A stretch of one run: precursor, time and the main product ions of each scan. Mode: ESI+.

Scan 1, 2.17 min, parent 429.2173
1. 124.0507=361
2. 130.0253=177
3. 138.0677=214
4. 150.0688=193
5. 152.0845=215
6. 162.0698=840
7. 163.0540=481
8. 180.0821=919
9. 181.0668=142
10. 291.1206=510
11. 309.1185=690
12. 327.1310=999
13. 328.1343=184
14. 386.2032=259

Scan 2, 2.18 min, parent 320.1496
1. 72.0493=22
2. 86.0668=34
3. 114.0654=29
4. 130.0264=42
5. 131.0484=195
6. 132.0520=23
7. 146.0734=999
8. 147.0540=24
9. 147.0769=89
10. 159.0908=154
11. 174.0708=680
12. 175.0741=55

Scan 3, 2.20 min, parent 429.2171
1. 124.0505=395
2. 130.0254=166
3. 138.0677=273
4. 150.0688=199
5. 152.0843=219
6. 162.0699=866
7. 163.0543=538
8. 180.0817=999
9. 181.0669=146
10. 198.0940=165
11. 291.1210=555
12. 309.1218=471
13. 327.1364=848
14. 386.2023=179

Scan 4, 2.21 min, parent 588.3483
1. 86.0670=219
2. 144.0428=221
3. 162.0701=140
4. 176.0873=133
5. 177.0710=999
6. 178.0749=134
7. 194.0990=158
8. 209.0998=280
9. 226.1274=552
10. 245.1713=328
11. 294.1213=189
12. 326.1497=847
13. 327.1518=176
14. 344.1606=168

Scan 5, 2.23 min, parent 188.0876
1. 115.0286=22
2. 130.0408=50
3. 143.0495=95
4. 144.0575=260
5. 145.0638=50
6. 157.0667=31
7. 158.0385=276
8. 158.0746=324
9. 159.0428=28
10. 159.0777=31
11. 172.0552=999
12. 173.0622=371
13. 174.0658=30
14. 188.0876=52

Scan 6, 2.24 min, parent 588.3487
1. 86.0670=255
2. 116.0445=136
3. 144.0428=214
4. 162.0699=130
5. 177.0710=999
6. 194.0985=184
7. 209.0997=286
8. 226.1278=504
9. 245.1711=313
10. 263.1249=246
11. 294.1220=204
12. 326.1495=813
13. 327.1523=187
14. 344.1608=168

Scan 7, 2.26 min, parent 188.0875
1. 115.0279=26
2. 130.0407=57
3. 143.0497=112
4. 144.0576=283
5. 145.0638=49
6. 157.0665=34
7. 158.0383=289
8. 158.0746=322
9. 159.0414=22
10. 159.0788=32
11. 172.0551=999
12. 173.0620=388
13. 174.0664=26
14. 188.0879=56

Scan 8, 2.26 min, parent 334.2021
1. 70.0333=53
2. 86.0669=68
3. 110.0444=99
4. 120.0550=100
5. 136.0519=76
6. 146.0377=70
7. 158.0745=584
8. 159.0775=58
9. 172.0540=67
10. 173.0632=276
11. 187.0882=81
12. 188.0515=139
13. 188.0876=999
14. 189.0909=123

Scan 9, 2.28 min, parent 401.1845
1. 121.0393=195
2. 138.0676=821
3. 150.0690=395
4. 162.0698=999
5. 163.0541=417
6. 177.0708=785
7. 180.0822=258
8. 194.0987=604
9. 245.1132=191
10. 273.1097=195
11. 274.0950=144
12. 291.1214=519
13. 309.1325=159
14. 341.1606=256

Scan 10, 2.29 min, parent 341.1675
1. 138.0675=83
2. 144.0579=100
3. 146.0739=63
4. 149.0736=73
5. 158.0739=70
6. 162.0697=129
7. 170.0652=69
8. 177.0710=147
9. 194.0986=84
10. 223.1065=165
11. 224.1134=117
12. 282.0929=999
13. 283.0967=137
14. 341.1684=234

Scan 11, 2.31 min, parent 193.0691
1. 115.0280=63
2. 123.9839=58
3. 125.9998=158
4. 129.0450=57
5. 130.0411=47
6. 142.0421=64
7. 144.0575=40
8. 151.9816=92
9. 154.0431=35
10. 156.0588=594
11. 157.0665=999
12. 158.0712=130
13. 170.0544=76
14. 188.0332=89

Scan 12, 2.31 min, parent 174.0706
1. 130.0406=833
2. 131.0483=999
3. 132.0518=72
4. 144.0578=109
5. 145.0646=42
6. 146.0735=203

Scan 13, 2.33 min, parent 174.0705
1. 70.0335=24
2. 130.0407=832
3. 131.0484=999
4. 132.0518=80
5. 144.0578=103
6. 145.0648=46
7. 146.0736=195
8. 147.0772=21

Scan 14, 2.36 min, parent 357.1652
1. 86.0670=191
2. 116.0450=136
3. 144.0577=288
4. 156.0586=302
5. 157.0666=441
6. 158.0737=220
7. 188.0334=223
8. 254.0601=383
9. 255.0661=145
10. 256.0748=105
11. 265.1065=110
12. 298.0889=999
13. 299.0919=161
14. 357.1658=491

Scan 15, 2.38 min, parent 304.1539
1. 72.0495=72
2. 86.0669=50
3. 130.0408=168
4. 132.0564=453
5. 142.0418=96
6. 144.0579=376
7. 145.0610=43
8. 146.0372=193
9. 159.0702=999
10. 160.0730=93
11. 170.0394=219
12. 188.0515=496
13. 287.1264=48
14. 288.1470=189

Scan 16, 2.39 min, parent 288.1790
1. 72.0496=167
2. 86.0671=129
3. 130.0406=73
4. 131.0486=314
5. 132.0776=165
6. 143.0947=93
7. 144.0578=80
8. 146.0737=999
9. 147.0768=106
10. 174.0710=475
11. 175.0745=68
12. 189.1043=69
13. 212.1475=140
14. 228.1432=91

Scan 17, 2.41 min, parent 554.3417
1. 70.0335=69
2. 86.0670=514
3. 116.0451=73
4. 132.0778=105
5. 136.0519=92
6. 169.0762=99
7. 177.0706=304
8. 195.0828=132
9. 197.1103=90
10. 199.1619=86
11. 227.1103=185
12. 245.1708=999
13. 246.1740=158
14. 310.1543=115

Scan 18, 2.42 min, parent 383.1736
1. 110.0445=123
2. 117.0440=67
3. 121.0395=98
4. 138.0678=288
5. 144.0574=65
6. 145.0422=91
7. 149.0738=138
8. 162.0700=267
9. 163.0543=65
10. 177.0711=999
11. 178.0737=103
12. 194.0988=112
13. 282.0930=216
14. 291.1219=61

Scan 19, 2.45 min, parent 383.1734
1. 117.0441=61
2. 120.0557=97
3. 121.0396=89
4. 136.0516=95
5. 138.0676=291
6. 145.0417=111
7. 149.0731=148
8. 162.0700=289
9. 163.0545=69
10. 177.0709=999
11. 178.0740=117
12. 194.0987=128
13. 282.0929=160
14. 291.1216=80

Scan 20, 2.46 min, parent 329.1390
1. 70.0339=39
2. 86.0668=49
3. 91.0254=122
4. 118.0394=21
5. 119.0236=173
6. 120.0553=95
7. 136.0518=999
8. 137.0553=76
9. 146.0370=27
10. 162.0701=30
11. 163.0535=27
12. 166.0656=30
13. 169.1128=39
14. 229.1385=75

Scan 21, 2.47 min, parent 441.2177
1. 110.0447=56
2. 127.0078=111
3. 138.0677=105
4. 162.0699=134
5. 177.0709=244
6. 194.0988=89
7. 291.1103=124
8. 309.1157=693
9. 310.1186=72
10. 323.1337=64
11. 341.1435=999
12. 342.1467=123
13. 368.1926=54
14. 400.2193=235

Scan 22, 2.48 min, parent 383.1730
1. 120.0554=80
2. 121.0394=78
3. 138.0678=310
4. 145.0416=106
5. 149.0735=142
6. 155.0596=74
7. 162.0699=285
8. 163.0544=62
9. 177.0709=999
10. 178.0739=97
11. 194.0987=135
12. 279.1038=64
13. 282.0930=115
14. 291.1212=74

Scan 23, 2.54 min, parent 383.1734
1. 121.0392=79
2. 127.0620=79
3. 138.0674=317
4. 145.0416=102
5. 149.0733=142
6. 155.0598=97
7. 162.0701=287
8. 163.0544=68
9. 177.0711=999
10. 178.0743=113
11. 194.0986=142
12. 217.0801=58
13. 245.1129=56
14. 291.1215=75

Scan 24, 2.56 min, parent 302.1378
1. 70.0334=33
2. 114.0286=83
3. 116.0446=65
4. 125.0463=37
5. 130.0405=133
6. 132.0564=349
7. 133.0598=31
8. 142.0419=79
9. 144.0575=98
10. 159.0699=999
11. 160.0728=82
12. 170.0394=196
13. 172.0547=30
14. 285.1112=43

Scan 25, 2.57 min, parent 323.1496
1. 72.0494=295
2. 103.0269=55
3. 120.0552=909
4. 121.0584=107
5. 129.0776=999
6. 130.0804=107
7. 136.0378=103
8. 137.0407=40
9. 138.0674=40
10. 162.0697=46
11. 166.0651=204
12. 177.0706=210
13. 277.1343=42
14. 321.1671=53

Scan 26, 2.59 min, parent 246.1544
1. 74.0287=52
2. 86.0306=999
3. 88.0101=543
4. 102.0273=173
5. 104.0433=222
6. 114.0292=74
7. 132.0411=911
8. 133.0439=49
9. 144.0575=69
10. 158.0379=83
11. 158.0745=755
12. 172.0551=315
13. 173.0627=580
14. 188.0878=725

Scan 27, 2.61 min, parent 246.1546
1. 70.0333=69
2. 86.0304=999
3. 86.0666=140
4. 88.0095=499
5. 102.0274=182
6. 104.0436=178
7. 110.0442=73
8. 120.0543=107
9. 132.0406=752
10. 144.0570=101
11. 158.0746=506
12. 172.0552=162
13. 173.0633=304
14. 188.0874=380

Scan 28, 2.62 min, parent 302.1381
1. 84.0512=99
2. 86.0671=836
3. 110.0445=127
4. 120.0551=83
5. 130.0402=86
6. 132.0562=220
7. 143.0948=999
8. 144.0584=108
9. 144.0785=128
10. 144.0961=82
11. 146.0718=130
12. 159.0701=471
13. 170.0390=135
14. 277.1567=105

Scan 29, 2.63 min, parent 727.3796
1. 176.0869=197
2. 177.0712=510
3. 194.0991=222
4. 195.0832=237
5. 208.1159=105
6. 209.0997=173
7. 226.1275=999
8. 227.1125=360
9. 244.1394=593
10. 245.1429=89
11. 310.1540=153
12. 466.2145=81
13. 709.3679=136
14. 727.3790=348

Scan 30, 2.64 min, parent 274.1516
1. 68.0179=92
2. 84.0147=265
3. 96.0165=100
4. 114.0288=999
5. 115.0320=61
6. 120.0552=66
7. 130.0264=42
8. 131.0482=60
9. 142.0268=288
10. 144.0575=49
11. 146.0738=101
12. 160.0388=275
13. 170.0404=44
14. 174.0707=44

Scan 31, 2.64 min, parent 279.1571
1. 86.0670=536
2. 103.0272=105
3. 110.0441=143
4. 120.0552=999
5. 121.0583=90
6. 130.0409=90
7. 132.0560=107
8. 144.0577=616
9. 149.0477=118
10. 158.0746=242
11. 166.0656=141
12. 167.0597=159
13. 233.0916=87
14. 277.1554=102

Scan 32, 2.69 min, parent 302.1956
1. 69.0386=35
2. 75.0245=31
3. 86.0671=999
4. 87.0700=48
5. 129.0777=31
6. 132.0776=194
7. 142.0992=30
8. 143.0949=961
9. 144.0978=61
10. 171.0922=49
11. 189.1040=85

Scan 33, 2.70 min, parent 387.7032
1. 72.0494=270
2. 86.0672=999
3. 116.0449=610
4. 120.0558=302
5. 129.0775=246
6. 136.0519=525
7. 143.0951=736
8. 144.0575=255
9. 157.1116=554
10. 159.0704=262
11. 171.0922=522
12. 171.1289=378
13. 174.0710=256
14. 272.1619=234

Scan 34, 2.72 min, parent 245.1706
1. 70.0336=127
2. 72.0496=439
3. 84.0510=60
4. 86.0671=629
5. 100.0481=930
6. 101.0511=494
7. 104.0437=41
8. 128.0459=999
9. 129.0494=830
10. 130.0502=89
11. 132.0414=42
12. 146.0948=386
13. 158.0747=55
14. 209.1110=55

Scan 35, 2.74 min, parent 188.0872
1. 130.0406=47
2. 143.0497=94
3. 144.0575=252
4. 145.0637=48
5. 157.0666=29
6. 158.0383=279
7. 158.0746=302
8. 159.0416=27
9. 159.0781=32
10. 172.0552=999
11. 173.0621=404
12. 174.0656=39
13. 188.0875=56

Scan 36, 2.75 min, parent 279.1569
1. 86.0673=151
2. 103.0271=57
3. 120.0553=463
4. 132.0560=123
5. 144.0573=104
6. 158.0391=59
7. 158.0748=737
8. 159.0765=86
9. 172.0541=164
10. 173.0629=420
11. 174.0668=68
12. 188.0879=999
13. 189.0907=145
14. 218.1003=78

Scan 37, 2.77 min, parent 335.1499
1. 153.0185=57
2. 158.0386=21
3. 158.0747=518
4. 159.0780=58
5. 172.0553=63
6. 173.0630=283
7. 174.0667=34
8. 188.0879=999
9. 189.0912=104

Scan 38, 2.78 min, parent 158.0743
1. 91.0253=108
2. 115.0281=395
3. 116.0340=106
4. 117.0320=96
5. 128.0267=28
6. 129.0446=23
7. 130.0406=140
8. 131.0469=24
9. 132.0570=52
10. 142.0418=184
11. 143.0495=762
12. 144.0529=96
13. 156.0588=184
14. 158.0743=999

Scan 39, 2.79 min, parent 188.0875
1. 130.0411=56
2. 143.0496=99
3. 144.0576=276
4. 145.0638=52
5. 146.0373=34
6. 157.0668=29
7. 158.0385=293
8. 158.0746=302
9. 172.0552=999
10. 173.0621=359
11. 174.0343=57
12. 174.0659=31
13. 175.0421=49
14. 188.0875=45

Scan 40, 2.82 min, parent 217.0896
1. 83.0194=490
2. 99.0162=85
3. 101.0320=209
4. 111.0176=762
5. 113.0336=234
6. 127.0506=185
7. 129.0300=55
8. 137.0365=36
9. 155.0482=999
10. 156.0518=78
11. 160.0534=39
12. 173.0602=409
13. 174.0651=39
14. 217.0895=56

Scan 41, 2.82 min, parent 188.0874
1. 115.0280=29
2. 130.0407=45
3. 142.0421=22
4. 143.0493=125
5. 144.0578=323
6. 145.0636=49
7. 157.0669=25
8. 158.0384=237
9. 158.0747=261
10. 159.0779=27
11. 172.0553=999
12. 173.0623=334
13. 174.0656=26
14. 188.0875=47

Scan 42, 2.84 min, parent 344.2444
1. 70.0338=69
2. 72.0493=242
3. 86.0669=999
4. 87.0706=51
5. 132.0773=97
6. 144.0579=59
7. 146.0737=55
8. 185.1456=557
9. 186.1481=49
10. 199.1619=51
11. 213.1421=65
12. 229.1386=117
13. 231.1543=124
14. 245.1708=57

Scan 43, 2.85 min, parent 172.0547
1. 77.0080=56
2. 91.0254=74
3. 103.0268=166
4. 115.0284=171
5. 117.0420=58
6. 128.0248=57
7. 130.0407=448
8. 131.0486=432
9. 142.0421=112
10. 143.0498=735
11. 144.0577=999
12. 145.0614=96
13. 146.0731=80
14. 172.0552=700

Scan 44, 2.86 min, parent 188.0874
1. 115.0285=35
2. 130.0402=55
3. 143.0499=142
4. 144.0579=314
5. 145.0626=44
6. 155.0385=35
7. 157.0652=37
8. 158.0387=277
9. 158.0746=299
10. 169.0546=51
11. 170.0628=58
12. 172.0551=999
13. 173.0621=375
14. 188.0871=61

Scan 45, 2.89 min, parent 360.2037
1. 86.0669=681
2. 110.0441=492
3. 142.0626=414
4. 144.0573=899
5. 146.0725=417
6. 156.0565=485
7. 156.0795=454
8. 158.0742=762
9. 159.0629=904
10. 187.0876=750
11. 188.0876=999
12. 200.0728=709
13. 201.1044=566
14. 202.0890=740

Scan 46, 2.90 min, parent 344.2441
1. 70.0334=138
2. 72.0493=320
3. 86.0669=999
4. 132.0772=88
5. 144.0578=69
6. 146.0946=107
7. 170.0605=101
8. 183.1290=67
9. 185.1454=903
10. 186.1488=84
11. 213.1420=103
12. 229.1388=123
13. 231.1544=141
14. 243.1549=292

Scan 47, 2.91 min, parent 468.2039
1. 86.0670=85
2. 123.0549=78
3. 136.0398=48
4. 152.0343=241
5. 256.1052=90
6. 274.1166=200
7. 277.1566=70
8. 292.1285=308
9. 293.1314=52
10. 300.1338=116
11. 318.1454=300
12. 319.1487=50
13. 336.1567=999
14. 337.1596=191

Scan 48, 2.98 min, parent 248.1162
1. 67.0228=40
2. 75.9911=39
3. 88.9761=142
4. 97.0728=52
5. 99.0527=45
6. 104.9741=38
7. 107.0591=41
8. 109.0746=185
9. 122.0016=33
10. 127.0870=62
11. 159.0620=999
12. 160.0651=95
13. 161.0584=50
14. 169.0462=24

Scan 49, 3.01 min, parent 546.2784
1. 127.0075=251
2. 144.0578=294
3. 172.0554=217
4. 185.0789=270
5. 186.0866=863
6. 226.1275=379
7. 230.0798=434
8. 268.0770=438
9. 282.0934=343
10. 287.1420=999
11. 288.1452=218
12. 299.1425=900
13. 502.2593=668
14. 503.2620=242

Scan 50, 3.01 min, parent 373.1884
1. 120.0551=76
2. 130.0410=77
3. 132.0565=116
4. 144.0578=999
5. 145.0611=103
6. 158.0742=80
7. 159.0698=287
8. 170.0394=211
9. 185.0785=235
10. 186.0862=89
11. 188.0872=115
12. 216.1048=142
13. 229.1382=69
14. 329.1691=83

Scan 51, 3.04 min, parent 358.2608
1. 86.0672=999
2. 110.0441=126
3. 120.0547=155
4. 144.0574=408
5. 146.0741=143
6. 158.0748=297
7. 172.0548=135
8. 185.0801=135
9. 199.1615=496
10. 271.1095=236
11. 284.1177=119
12. 285.1260=146
13. 287.1417=262
14. 299.1423=212

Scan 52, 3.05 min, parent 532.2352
1. 184.0710=304
2. 268.0771=191
3. 271.1097=97
4. 280.0777=119
5. 284.1181=222
6. 285.1261=999
7. 286.1322=449
8. 287.1384=114
9. 299.1422=75
10. 411.1573=382
11. 412.1606=117
12. 470.2328=88
13. 488.2439=427
14. 489.2472=138

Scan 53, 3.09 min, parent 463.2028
1. 121.0394=195
2. 138.0677=758
3. 150.0691=386
4. 162.0699=999
5. 163.0544=381
6. 177.0710=879
7. 180.0822=246
8. 194.0987=641
9. 245.1133=174
10. 273.1111=218
11. 287.1417=279
12. 291.1221=612
13. 309.1329=189
14. 341.1611=391

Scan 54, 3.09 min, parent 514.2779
1. 95.0319=144
2. 139.0265=72
3. 154.1117=798
4. 155.1145=79
5. 172.0557=199
6. 198.1052=525
7. 287.1419=999
8. 288.1451=236
9. 299.1430=350
10. 300.1462=85
11. 317.1544=232
12. 349.1825=114
13. 470.2864=234
14. 471.2892=79

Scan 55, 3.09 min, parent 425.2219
1. 138.0678=242
2. 144.0575=86
3. 145.0420=85
4. 146.0737=95
5. 149.0736=100
6. 162.0697=309
7. 174.0711=96
8. 177.0708=999
9. 178.0730=130
10. 194.0987=126
11. 277.1562=92
12. 287.1415=200
13. 291.1220=141
14. 299.1412=82

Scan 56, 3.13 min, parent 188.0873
1. 115.0287=24
2. 130.0406=55
3. 143.0499=103
4. 144.0576=266
5. 145.0635=51
6. 157.0665=28
7. 158.0384=285
8. 158.0748=310
9. 159.0423=26
10. 159.0780=34
11. 172.0552=999
12. 173.0622=361
13. 174.0656=32
14. 188.0877=49

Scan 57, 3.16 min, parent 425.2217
1. 121.0393=71
2. 138.0678=220
3. 144.0580=64
4. 145.0417=96
5. 149.0734=122
6. 162.0699=268
7. 163.0545=61
8. 176.0868=98
9. 177.0710=999
10. 178.0739=121
11. 194.0990=136
12. 245.1133=47
13. 273.1109=55
14. 291.1222=132

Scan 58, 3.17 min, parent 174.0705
1. 91.0260=33
2. 103.0266=29
3. 115.0282=46
4. 117.0397=24
5. 128.0284=24
6. 130.0407=829
7. 131.0485=999
8. 132.0525=82
9. 143.0495=115
10. 144.0573=285
11. 145.0642=85
12. 146.0737=204
13. 158.0387=41
14. 172.0555=155

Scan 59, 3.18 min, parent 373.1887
1. 134.0725=142
2. 137.0360=378
3. 137.0592=158
4. 144.0578=195
5. 146.0737=441
6. 149.0737=318
7. 162.0703=347
8. 174.0714=272
9. 176.0870=360
10. 177.0709=999
11. 188.0878=179
12. 194.0987=485
13. 195.0834=264
14. 226.1273=569

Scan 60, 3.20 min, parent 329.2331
1. 86.0670=868
2. 98.0686=999
3. 113.0447=561
4. 130.0622=199
5. 144.0571=158
6. 159.0549=844
7. 212.1839=999
8. 215.1217=198
9. 282.1349=207
10. 284.1180=392
11. 285.1238=162
12. 292.1208=256
13. 299.1426=717
14. 310.1326=198

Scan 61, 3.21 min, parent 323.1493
1. 91.0255=110
2. 118.0394=999
3. 119.0432=126
4. 138.0676=98
5. 144.0579=221
6. 149.0738=127
7. 162.0699=95
8. 168.0604=152
9. 177.0710=901
10. 178.0714=108
11. 182.0766=407
12. 183.0835=129
13. 289.1580=90
14. 321.1844=109

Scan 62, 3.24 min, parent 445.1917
1. 121.0393=82
2. 138.0678=349
3. 145.0417=98
4. 149.0736=108
5. 162.0702=431
6. 163.0547=97
7. 177.0711=999
8. 178.0744=112
9. 194.0991=224
10. 217.0801=74
11. 245.1142=88
12. 273.1112=109
13. 287.1420=70
14. 291.1216=190

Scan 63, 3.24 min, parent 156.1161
1. 81.0148=212
2. 83.0317=365
3. 91.0250=219
4. 95.0342=177
5. 110.0441=254
6. 112.0172=85
7. 115.0289=683
8. 116.0222=81
9. 128.0264=141
10. 129.0468=137
11. 130.0415=153
12. 142.0418=370
13. 143.0499=999
14. 154.0479=93

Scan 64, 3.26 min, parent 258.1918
1. 86.0668=24
2. 88.0102=999
3. 89.0115=24
4. 91.0256=32
5. 98.0686=161
6. 116.0808=117
7. 143.0505=28
8. 144.0569=98
9. 144.0779=70
10. 158.0756=24
11. 172.0556=28
12. 212.1829=70
13. 216.0845=26

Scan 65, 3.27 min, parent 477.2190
1. 144.0577=32
2. 158.0742=23
3. 168.0564=20
4. 174.0709=21
5. 177.0711=23
6. 284.1186=74
7. 285.1249=64
8. 286.1322=21
9. 287.1408=36
10. 299.1429=999
11. 300.1462=245
12. 301.1525=31
13. 331.1703=145
14. 332.1739=38

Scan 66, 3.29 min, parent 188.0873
1. 130.0407=47
2. 143.0496=93
3. 144.0577=260
4. 145.0638=58
5. 157.0666=32
6. 158.0383=278
7. 158.0745=303
8. 159.0423=22
9. 159.0779=30
10. 172.0551=999
11. 173.0621=398
12. 174.0656=32
13. 188.0875=55

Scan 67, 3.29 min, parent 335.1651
1. 121.0392=248
2. 144.0578=240
3. 146.0735=73
4. 158.0755=84
5. 161.0620=116
6. 172.0547=120
7. 176.0866=999
8. 177.0899=124
9. 249.1235=132
10. 274.1318=71
11. 275.1407=138
12. 277.1200=217
13. 303.1372=122
14. 335.1647=511

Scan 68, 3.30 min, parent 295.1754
1. 144.0580=78
2. 152.0481=140
3. 158.0751=112
4. 248.1158=81
5. 249.1234=219
6. 250.1285=154
7. 261.1258=78
8. 263.1034=252
9. 278.1261=80
10. 283.1110=76
11. 284.1177=138
12. 293.1525=409
13. 293.2091=110
14. 295.1758=999

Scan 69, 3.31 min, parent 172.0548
1. 77.0078=62
2. 91.0255=52
3. 103.0270=152
4. 115.0278=166
5. 117.0415=66
6. 128.0249=68
7. 130.0406=277
8. 131.0483=258
9. 142.0417=108
10. 143.0497=708
11. 144.0574=999
12. 145.0613=92
13. 146.0726=54
14. 172.0551=678

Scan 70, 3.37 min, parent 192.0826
1. 105.0428=55
2. 115.0284=56
3. 117.0315=391
4. 130.0401=75
5. 131.0482=69
6. 132.0564=573
7. 133.0602=56
8. 134.0360=86
9. 147.0448=188
10. 148.0530=334
11. 160.0541=999
12. 161.0577=77
13. 162.0691=105
14. 176.0497=75

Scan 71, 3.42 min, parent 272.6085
1. 100.0480=414
2. 103.0356=237
3. 118.0605=999
4. 143.0043=386
5. 144.0577=229
6. 150.0583=185
7. 168.0384=309
8. 168.0592=312
9. 169.0460=614
10. 183.0631=180
11. 184.0708=637
12. 202.0826=310
13. 269.0942=262
14. 270.1013=360

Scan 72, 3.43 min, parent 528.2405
1. 144.0573=59
2. 158.0744=47
3. 177.0718=50
4. 185.0786=72
5. 186.0863=79
6. 284.1170=42
7. 285.1253=47
8. 287.1418=73
9. 299.1428=999
10. 300.1457=251
11. 425.1740=56
12. 484.2486=275
13. 485.2522=107
14. 526.2772=36

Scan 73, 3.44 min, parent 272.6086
1. 100.0480=470
2. 103.0353=239
3. 118.0606=999
4. 143.0044=370
5. 144.0578=236
6. 150.0583=204
7. 168.0386=338
8. 168.0593=338
9. 169.0459=598
10. 183.0627=194
11. 184.0708=614
12. 202.0825=282
13. 269.0941=266
14. 270.1010=382

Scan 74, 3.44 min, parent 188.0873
1. 130.0406=47
2. 143.0497=89
3. 144.0577=264
4. 145.0636=52
5. 157.0665=29
6. 158.0383=281
7. 158.0746=292
8. 159.0420=26
9. 159.0779=28
10. 172.0552=999
11. 173.0620=397
12. 174.0654=35
13. 188.0877=56

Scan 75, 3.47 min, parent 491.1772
1. 144.0580=42
2. 146.0735=67
3. 158.0749=22
4. 168.0588=25
5. 172.0553=81
6. 174.0708=86
7. 284.1182=199
8. 285.1229=58
9. 287.1420=53
10. 299.1425=999
11. 300.1457=225
12. 301.1483=26

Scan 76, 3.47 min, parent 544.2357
1. 144.0578=133
2. 202.0827=102
3. 236.1333=102
4. 280.0770=277
5. 287.1415=152
6. 299.1426=999
7. 300.1459=259
8. 413.1734=93
9. 438.2445=150
10. 482.2332=296
11. 483.2353=112
12. 498.3289=110
13. 500.2440=404
14. 501.2472=141

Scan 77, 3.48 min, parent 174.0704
1. 103.0261=29
2. 115.0283=43
3. 128.0264=26
4. 130.0408=898
5. 131.0484=999
6. 132.0515=85
7. 143.0499=118
8. 144.0575=277
9. 145.0630=59
10. 146.0733=213
11. 147.0766=29
12. 158.0399=25
13. 172.0544=80

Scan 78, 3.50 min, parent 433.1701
1. 144.0577=34
2. 168.0602=27
3. 172.0554=97
4. 273.1253=30
5. 284.1183=295
6. 285.1222=77
7. 287.1414=44
8. 299.1425=999
9. 300.1458=236
10. 301.1490=25
11. 433.1701=27

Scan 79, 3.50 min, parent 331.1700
1. 132.0566=109
2. 144.0576=999
3. 145.0614=90
4. 146.0373=185
5. 170.0757=176
6. 171.0721=76
7. 172.0555=183
8. 188.0514=154
9. 217.0797=45
10. 284.1179=47
11. 287.1414=99
12. 299.1420=70
13. 317.1171=68
14. 318.1247=41

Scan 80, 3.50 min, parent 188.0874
1. 115.0279=33
2. 130.0404=64
3. 143.0498=115
4. 144.0579=301
5. 145.0645=62
6. 157.0671=30
7. 158.0383=292
8. 158.0745=316
9. 159.0424=25
10. 159.0781=44
11. 172.0551=999
12. 173.0624=380
13. 174.0658=41
14. 188.0881=47

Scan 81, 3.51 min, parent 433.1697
1. 144.0579=40
2. 158.0743=22
3. 168.0600=33
4. 172.0551=109
5. 283.1112=21
6. 284.1183=352
7. 285.1223=84
8. 287.1416=47
9. 299.1425=999
10. 300.1459=223
11. 301.1494=24
12. 433.1700=22

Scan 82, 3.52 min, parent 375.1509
1. 144.0578=999
2. 158.0746=431
3. 162.0004=165
4. 179.0289=160
5. 214.0883=215
6. 222.1024=464
7. 284.1179=196
8. 285.1259=329
9. 286.1318=179
10. 287.1411=248
11. 297.1261=242
12. 299.1425=764
13. 300.1460=198
14. 345.1510=162

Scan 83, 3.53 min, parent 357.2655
1. 86.0666=578
2. 98.0686=623
3. 127.0076=515
4. 144.0576=999
5. 158.0747=676
6. 172.0548=453
7. 188.0876=528
8. 212.1833=787
9. 273.1245=360
10. 284.1180=459
11. 285.1245=565
12. 287.1406=407
13. 299.1425=793
14. 326.1545=706

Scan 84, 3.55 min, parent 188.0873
1. 118.0394=57
2. 130.0411=92
3. 131.0472=56
4. 132.0210=51
5. 143.0500=135
6. 144.0574=325
7. 145.0630=86
8. 146.0373=67
9. 147.0452=134
10. 158.0383=299
11. 158.0745=409
12. 172.0552=999
13. 173.0619=405
14. 188.0867=69

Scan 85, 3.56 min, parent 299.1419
1. 144.0574=39
2. 156.0568=33
3. 168.0602=66
4. 243.0884=47
5. 257.1006=30
6. 258.1141=54
7. 269.0940=117
8. 270.1017=47
9. 282.1096=40
10. 283.1101=261
11. 284.1180=662
12. 285.1208=141
13. 297.1279=73
14. 299.1422=999

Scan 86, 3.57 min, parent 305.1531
1. 132.0564=133
2. 144.0580=209
3. 168.0598=255
4. 182.0767=139
5. 233.0917=411
6. 245.1048=153
7. 247.1085=431
8. 248.1155=487
9. 249.1224=217
10. 261.1254=156
11. 262.1319=250
12. 276.1123=163
13. 277.1568=999
14. 278.1600=158

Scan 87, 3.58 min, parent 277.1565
1. 144.0573=277
2. 158.0747=653
3. 160.0537=232
4. 168.0606=284
5. 173.0633=284
6. 178.0661=999
7. 188.0876=554
8. 231.0879=213
9. 233.0910=533
10. 247.1086=559
11. 248.1156=530
12. 249.1221=216
13. 262.1320=250
14. 277.1566=800

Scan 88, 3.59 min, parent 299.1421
1. 110.0439=61
2. 144.0573=98
3. 168.0591=138
4. 198.0736=84
5. 243.0871=47
6. 269.0943=126
7. 270.0992=80
8. 271.1080=61
9. 282.1112=44
10. 283.1112=272
11. 284.1180=784
12. 285.1218=194
13. 297.1301=74
14. 299.1422=999

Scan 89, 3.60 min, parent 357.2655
1. 72.0495=236
2. 84.0512=542
3. 85.0550=35
4. 88.0101=132
5. 98.0691=71
6. 144.0580=97
7. 144.0788=233
8. 158.0746=36
9. 169.1492=143
10. 197.1463=64
11. 198.1669=999
12. 199.1704=121
13. 243.1552=286
14. 299.1421=45

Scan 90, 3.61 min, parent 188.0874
1. 103.0274=22
2. 115.0283=26
3. 130.0413=58
4. 143.0497=134
5. 144.0580=337
6. 145.0633=74
7. 157.0667=65
8. 158.0387=260
9. 158.0748=384
10. 159.0777=47
11. 172.0553=999
12. 173.0624=446
13. 174.0667=53
14. 188.0862=54

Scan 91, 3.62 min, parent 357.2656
1. 72.0493=330
2. 84.0510=829
3. 88.0101=214
4. 98.0682=111
5. 127.0076=80
6. 144.0576=201
7. 144.0784=244
8. 158.0745=105
9. 169.1490=147
10. 198.1668=999
11. 199.1698=93
12. 227.0652=74
13. 243.1546=263
14. 299.1420=143

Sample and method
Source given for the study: Several mushrooms species
Acquired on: impact HD
Run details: setting: wild collected, mushroom festival, rural; material: mushroom fruiting body tissue; extract: methanol
Project: Mount Pisgah Mushrooms 2019 Samples
